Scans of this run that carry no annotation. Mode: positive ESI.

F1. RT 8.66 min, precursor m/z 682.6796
59.064 : 5
383.341 : 2
440.208 : 3
496.253 : 3
496.281 : 5
497.273 : 9
552.333 : 4
553.337 : 11
608.400 : 6
609.396 : 23
637.605 : 4
647.591 : 13
665.462 : 100
665.593 : 5
682.680 : 53

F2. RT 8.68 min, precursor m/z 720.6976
59.063 : 6
88.112 : 1
121.106 : 1
184.074 : 1
203.177 : 1
245.188 : 1
330.304 : 1
339.293 : 4
340.292 : 6
341.300 : 3
345.321 : 1
346.317 : 1
347.323 : 1
419.351 : 1
419.370 : 1
420.353 : 5
421.365 : 3
423.358 : 3
449.390 : 1
579.538 : 1
579.560 : 1
605.545 : 9
619.604 : 1
619.631 : 1
644.627 : 1
644.648 : 2
660.556 : 2
662.536 : 1
685.417 : 1
685.607 : 11
703.474 : 1
703.618 : 12
720.692 : 100

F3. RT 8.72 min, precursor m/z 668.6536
264.263 : 1
282.281 : 2
300.298 : 2
311.301 : 1
318.298 : 1
339.286 : 9
340.285 : 2
341.304 : 6
342.310 : 1
367.321 : 4
368.331 : 3
369.337 : 12
395.313 : 2
577.536 : 1
633.577 : 44
650.643 : 18
651.589 : 3
651.615 : 2
668.648 : 100

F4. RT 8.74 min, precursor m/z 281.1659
121.029 : 4
122.032 : 3
123.034 : 3
149.023 : 55
150.027 : 76
151.028 : 100
205.086 : 4
206.088 : 7
207.090 : 17
281.164 : 24

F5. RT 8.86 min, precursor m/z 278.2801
98.977 : 18
121.030 : 4
149.023 : 100
158.012 : 37
205.085 : 24
218.032 : 4
218.065 : 6
261.246 : 2

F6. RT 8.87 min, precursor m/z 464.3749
74.099 : 63
149.022 : 4
341.038 : 2
343.006 : 9
431.093 : 4
431.105 : 1
447.100 : 1
447.115 : 3
447.130 : 1
464.372 : 100

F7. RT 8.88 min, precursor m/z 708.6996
59.063 : 10
264.267 : 1
265.254 : 2
381.298 : 3
409.332 : 55
437.366 : 6
575.500 : 3
603.533 : 30
632.637 : 4
663.457 : 2
691.590 : 3
706.426 : 1
708.695 : 100

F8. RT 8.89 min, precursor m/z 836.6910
253.217 : 2
311.258 : 4
519.426 : 5
519.446 : 13
521.459 : 13
535.433 : 3
536.436 : 5
537.450 : 29
545.453 : 9
547.472 : 100
548.479 : 3
549.490 : 84
551.500 : 2
563.463 : 19
564.478 : 8
565.484 : 31
573.486 : 7
575.503 : 30
577.517 : 8
591.497 : 27
593.510 : 2
603.527 : 3
603.560 : 2
605.532 : 2
619.523 : 2
651.531 : 10
672.631 : 17
759.582 : 3
776.581 : 3
783.661 : 3
801.697 : 49
819.702 : 27

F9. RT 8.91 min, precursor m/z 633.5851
252.268 : 9
253.272 : 6
264.268 : 100
265.272 : 71
282.281 : 14
283.283 : 10
368.392 : 3
369.399 : 3
603.627 : 10
615.625 : 40

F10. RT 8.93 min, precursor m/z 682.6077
327.292 : 10
381.316 : 5
383.317 : 8
385.345 : 2
395.349 : 14
409.331 : 3
411.342 : 4
437.382 : 2
439.382 : 3
440.204 : 8
496.280 : 10
497.257 : 2
497.277 : 7
553.332 : 16
577.532 : 11
608.395 : 3
609.393 : 23
647.602 : 27
664.658 : 4
664.685 : 4
665.463 : 100
665.607 : 6

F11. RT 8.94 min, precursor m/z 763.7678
59.064 : 26
88.110 : 9
101.108 : 25
184.065 : 4
184.075 : 11
186.079 : 6
447.322 : 4
447.339 : 4
578.533 : 23
640.629 : 7
658.661 : 10
676.673 : 24
685.554 : 10
745.541 : 5
745.606 : 36
763.763 : 100

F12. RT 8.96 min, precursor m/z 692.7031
59.063 : 8
301.140 : 34
302.144 : 24
341.316 : 2
342.956 : 3
369.336 : 8
391.320 : 4
413.266 : 65
414.268 : 100
577.518 : 49
634.631 : 4
657.578 : 10
657.612 : 3
674.664 : 4
674.696 : 5
675.508 : 8
675.585 : 3
675.608 : 4
692.700 : 74

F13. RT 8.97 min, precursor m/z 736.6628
59.061 : 3
74.099 : 9
102.130 : 3
179.004 : 13
184.073 : 3
195.001 : 4
410.335 : 5
431.282 : 36
433.256 : 3
437.337 : 3
449.279 : 4
464.384 : 6
492.406 : 3
549.490 : 4
603.532 : 5
663.469 : 4
683.573 : 23
701.581 : 100
701.756 : 3
718.594 : 4
719.510 : 19
719.547 : 7
719.579 : 12
719.638 : 2

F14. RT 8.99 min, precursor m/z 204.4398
58.982 : 8
67.935 : 15
81.072 : 7
83.997 : 11
84.992 : 2
95.082 : 7
95.091 : 23
102.013 : 17
102.967 : 19
102.974 : 7
102.978 : 5
103.955 : 27
103.963 : 4
123.082 : 49
126.020 : 5
127.956 : 85
133.105 : 3
141.087 : 20
144.032 : 9
144.047 : 9
144.061 : 20
145.103 : 11
149.022 : 12
151.071 : 19
163.025 : 24
169.083 : 59
169.967 : 100
174.115 : 6
186.989 : 65
187.058 : 13
187.098 : 40
187.111 : 19
187.134 : 26

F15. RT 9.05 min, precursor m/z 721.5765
59.062 : 5
88.114 : 1
339.294 : 2
340.288 : 3
341.296 : 1
346.316 : 1
365.305 : 1
395.352 : 1
396.353 : 3
397.273 : 10
419.349 : 2
421.372 : 1
422.372 : 4
424.393 : 2
449.394 : 2
450.401 : 4
634.658 : 3
685.600 : 1
686.615 : 56
704.631 : 6
721.572 : 100

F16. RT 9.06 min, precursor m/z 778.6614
193.017 : 3
209.004 : 2
221.047 : 14
237.041 : 5
461.304 : 3
473.328 : 31
489.312 : 2
491.343 : 3
593.550 : 2
701.549 : 3
713.581 : 5
725.607 : 8
725.636 : 2
731.576 : 3
743.622 : 100
760.651 : 6
761.612 : 4
761.639 : 6
761.658 : 5
778.666 : 95

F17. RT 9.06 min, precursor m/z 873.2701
59.063 : 5
184.076 : 4
549.475 : 1
550.479 : 2
573.486 : 1
575.507 : 3
602.460 : 1
603.529 : 1
604.518 : 1
788.528 : 1
838.689 : 5
854.953 : 1
856.708 : 1
870.512 : 1
873.268 : 100

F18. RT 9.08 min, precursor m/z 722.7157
59.063 : 10
217.199 : 2
245.189 : 4
247.213 : 3
284.301 : 2
397.276 : 3
423.350 : 100
437.369 : 3
451.380 : 8
465.391 : 3
507.444 : 4
519.446 : 3
522.524 : 3
522.547 : 2
535.479 : 3
575.511 : 4
589.513 : 3
603.536 : 48
617.549 : 4
631.569 : 3
646.658 : 3
663.445 : 4
687.618 : 14
704.709 : 4
705.462 : 5
705.497 : 5
705.608 : 3
705.631 : 6
722.709 : 57

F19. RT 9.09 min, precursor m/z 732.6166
120.997 : 4
125.003 : 2
169.193 : 2
184.073 : 26
193.015 : 6
211.027 : 1
211.138 : 2
367.338 : 1
373.277 : 7
385.339 : 2
409.360 : 7
423.388 : 2
445.298 : 2
463.304 : 14
591.552 : 2
630.522 : 4
646.632 : 4
672.581 : 4
674.636 : 7
697.617 : 10
697.638 : 4
715.508 : 8
715.587 : 28
730.308 : 4
732.620 : 100

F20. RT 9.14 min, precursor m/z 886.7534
231.175 : 2
259.205 : 1
563.468 : 10
569.455 : 3
573.492 : 1
575.502 : 10
587.466 : 5
589.481 : 2
597.491 : 1
599.506 : 2
601.523 : 4
603.533 : 14
615.503 : 4
617.518 : 1
627.534 : 1
833.712 : 1
851.709 : 37
869.721 : 5
886.744 : 100

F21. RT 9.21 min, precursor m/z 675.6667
360.353 : 19
640.628 : 100
658.637 : 3
675.665 : 12

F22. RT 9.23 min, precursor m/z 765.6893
59.063 : 7
88.112 : 1
102.129 : 8
103.132 : 2
344.261 : 1
513.400 : 1
549.488 : 1
660.658 : 3
664.664 : 3
680.621 : 39
683.604 : 2
683.640 : 3
703.576 : 1
703.627 : 6
705.550 : 1
730.705 : 2
741.615 : 2
748.692 : 2
763.145 : 1
765.683 : 100

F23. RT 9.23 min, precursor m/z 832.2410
170.127 : 1
221.084 : 4
281.052 : 7
341.009 : 1
341.025 : 2
355.068 : 20
369.112 : 1
400.997 : 1
415.036 : 2
415.054 : 1
429.076 : 1
429.090 : 5
503.113 : 3
521.452 : 1
549.482 : 2
550.491 : 1
559.435 : 1
575.514 : 2
576.502 : 1
577.146 : 1
590.476 : 1
680.644 : 1
832.236 : 100

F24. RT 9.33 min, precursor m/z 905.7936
59.063 : 2
207.030 : 1
221.085 : 2
266.998 : 1
281.051 : 2
295.101 : 1
341.021 : 3
355.069 : 6
415.034 : 1
429.088 : 10
503.109 : 1
576.505 : 1
578.520 : 1
587.499 : 2
588.505 : 3
590.525 : 1
601.517 : 1
602.517 : 1
603.533 : 1
604.533 : 3
605.541 : 2
606.551 : 3
616.538 : 1
852.742 : 1
870.764 : 11
888.735 : 1
888.785 : 1
889.239 : 1
905.789 : 100

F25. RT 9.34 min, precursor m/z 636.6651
250.249 : 1
268.300 : 14
286.313 : 3
296.335 : 1
313.270 : 1
337.267 : 1
339.282 : 1
368.391 : 7
601.524 : 1
618.650 : 22
636.659 : 100

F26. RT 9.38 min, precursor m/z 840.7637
313.272 : 2
521.455 : 5
523.477 : 2
549.485 : 75
550.489 : 2
551.502 : 100
552.501 : 3
553.513 : 3
566.481 : 4
567.490 : 9
579.531 : 4
763.518 : 3
775.544 : 4
793.551 : 2
805.718 : 11
823.742 : 19
840.757 : 81

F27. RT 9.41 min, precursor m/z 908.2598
207.035 : 1
221.085 : 2
222.084 : 1
281.053 : 2
282.058 : 1
283.045 : 1
295.105 : 1
297.095 : 1
341.019 : 2
342.013 : 1
343.014 : 1
355.071 : 5
356.069 : 3
357.069 : 3
400.983 : 1
415.039 : 1
416.032 : 1
429.087 : 6
430.091 : 4
431.092 : 6
505.119 : 1
577.512 : 1
590.533 : 1
591.528 : 1
601.521 : 1
603.543 : 1
604.534 : 1
625.535 : 1
653.162 : 1
857.749 : 1
890.780 : 1
891.216 : 1
908.259 : 100

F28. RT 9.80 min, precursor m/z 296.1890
121.028 : 3
149.023 : 100
205.086 : 16
279.160 : 17

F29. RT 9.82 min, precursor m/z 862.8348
88.113 : 100
547.472 : 3
549.490 : 22
551.507 : 6
563.495 : 27
575.502 : 92
577.516 : 73
589.485 : 6
603.530 : 80
743.619 : 4
845.718 : 12
845.768 : 10

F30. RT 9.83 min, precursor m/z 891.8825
88.113 : 6
545.450 : 1
547.470 : 9
551.502 : 1
552.498 : 1
574.479 : 1
574.508 : 1
575.501 : 2
576.512 : 2
577.518 : 5
578.518 : 7
591.503 : 3
591.530 : 2
592.511 : 7
592.546 : 2
595.464 : 1
603.533 : 3
604.539 : 6
605.544 : 1
618.502 : 2
620.511 : 2
621.486 : 3
621.515 : 1
632.579 : 1
649.512 : 1
786.774 : 1
797.668 : 1
804.780 : 3
809.661 : 9
823.673 : 3
831.653 : 2
833.721 : 1
874.762 : 5
875.693 : 1
875.733 : 1
891.870 : 100

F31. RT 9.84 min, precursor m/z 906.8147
355.067 : 1
429.096 : 1
430.093 : 1
560.474 : 1
563.497 : 1
565.517 : 2
577.517 : 7
579.495 : 4
589.526 : 1
591.534 : 10
603.528 : 1
604.538 : 1
605.531 : 18
606.551 : 3
607.529 : 24
619.532 : 10
621.526 : 1
629.556 : 1
633.549 : 8
635.505 : 1
637.494 : 1
821.664 : 4
823.680 : 1
824.687 : 13
848.680 : 5
871.792 : 1
888.817 : 1
889.720 : 1
889.784 : 4
906.805 : 100

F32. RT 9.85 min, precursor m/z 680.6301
409.385 : 7
439.201 : 4
495.264 : 15
551.329 : 20
607.388 : 27
663.453 : 100
680.633 : 10

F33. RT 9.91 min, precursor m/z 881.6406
197.080 : 33
198.084 : 7
311.241 : 6
535.472 : 44
536.471 : 74
571.465 : 4
596.474 : 5
609.486 : 4
610.493 : 9
612.507 : 5
621.489 : 5
622.489 : 10
636.509 : 4
650.517 : 4
799.674 : 8
823.680 : 100
846.675 : 5
864.701 : 59

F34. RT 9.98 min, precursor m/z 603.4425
109.103 : 1
133.102 : 1
135.119 : 1
149.134 : 1
159.119 : 1
161.130 : 1
173.129 : 1
185.138 : 1
187.141 : 1
189.164 : 1
197.080 : 17
203.182 : 1
215.188 : 1
217.188 : 1
229.183 : 1
237.108 : 1
237.120 : 1
263.123 : 1
265.250 : 1
339.310 : 1
351.308 : 1
353.318 : 1
371.208 : 1
393.342 : 3
407.372 : 1
425.256 : 1
465.298 : 2
507.343 : 2
521.364 : 2
553.391 : 1
571.414 : 3
585.412 : 1
585.433 : 1
585.452 : 1
601.496 : 1
603.439 : 100

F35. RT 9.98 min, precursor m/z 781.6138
197.080 : 19
480.416 : 4
481.424 : 26
482.430 : 38
493.419 : 6
494.429 : 14
495.440 : 20
496.442 : 29
507.444 : 43
508.444 : 83
509.456 : 51
510.459 : 100
521.458 : 34
522.458 : 76
523.471 : 15
524.474 : 35
535.473 : 38
536.474 : 82
537.486 : 20
538.492 : 43
549.489 : 16
550.490 : 40
552.514 : 8
563.500 : 15
564.503 : 39
566.511 : 5
577.520 : 12
578.526 : 23
592.538 : 5
764.666 : 5
764.694 : 6
781.606 : 59

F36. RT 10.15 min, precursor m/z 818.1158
184.068 : 7
519.411 : 7
519.439 : 7
545.473 : 8
547.452 : 11
547.481 : 51
549.482 : 100
549.518 : 23
563.502 : 16
575.482 : 16
575.501 : 20
577.521 : 12

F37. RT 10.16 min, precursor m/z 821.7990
237.222 : 3
285.242 : 3
311.258 : 3
313.275 : 5
314.278 : 3
339.289 : 3
496.447 : 2
521.457 : 39
522.460 : 59
523.471 : 13
524.475 : 23
547.472 : 33
548.475 : 57
549.487 : 67
550.490 : 100
551.503 : 3
552.509 : 5
575.503 : 22
576.507 : 48
577.519 : 19
578.522 : 43
603.531 : 4
604.539 : 11
804.717 : 9
819.112 : 4

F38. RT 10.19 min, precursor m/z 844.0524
79.054 : 3
247.244 : 4
311.261 : 4
313.269 : 4
509.458 : 58
521.449 : 46
521.483 : 6
523.465 : 20
523.484 : 9
535.468 : 78
537.493 : 56
545.453 : 45
545.479 : 9
547.468 : 49
549.484 : 42
549.503 : 10
561.484 : 12
563.495 : 38
563.514 : 14
571.463 : 18
573.484 : 36
573.507 : 12
574.495 : 12
575.475 : 26
575.498 : 100
575.528 : 24
577.521 : 49
577.536 : 14
591.524 : 6
599.504 : 20
601.509 : 3
601.527 : 17
603.539 : 25

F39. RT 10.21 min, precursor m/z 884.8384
191.178 : 3
257.226 : 5
271.242 : 4
275.237 : 7
289.253 : 5
311.258 : 9
325.275 : 4
339.290 : 11
535.471 : 2
547.474 : 4
549.486 : 3
559.473 : 3
561.487 : 76
563.503 : 23
573.488 : 8
575.503 : 100
577.521 : 3
585.488 : 43
587.502 : 18
589.518 : 16
599.504 : 22
601.515 : 6
603.531 : 3
611.500 : 6
613.519 : 47
615.535 : 19
625.520 : 7
627.533 : 8
629.552 : 3
641.547 : 2
849.727 : 8
866.826 : 7
867.745 : 38
881.943 : 3

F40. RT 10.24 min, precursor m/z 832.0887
73.052 : 3
221.082 : 11
281.055 : 25
295.106 : 16
341.022 : 7
355.070 : 99
429.065 : 11
429.100 : 34
503.096 : 4
525.465 : 13
533.455 : 38
535.459 : 9
535.489 : 17
537.494 : 13
547.457 : 22
547.485 : 35
549.527 : 13
559.477 : 17
561.481 : 39
563.513 : 85
576.502 : 13
577.513 : 31
579.539 : 13
603.525 : 18
813.700 : 100
814.785 : 42
815.713 : 11

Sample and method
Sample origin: Homo sapiens
Run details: medium: delipidated serum DMEM; treatment: BSA-oleate; strain: HuH-7_Lok; dose: 200 µM oleate for 24 h; material: HuH-7_Lok liver cell line cells; genotype: TM6SF2 knockdown (shRNA)
Data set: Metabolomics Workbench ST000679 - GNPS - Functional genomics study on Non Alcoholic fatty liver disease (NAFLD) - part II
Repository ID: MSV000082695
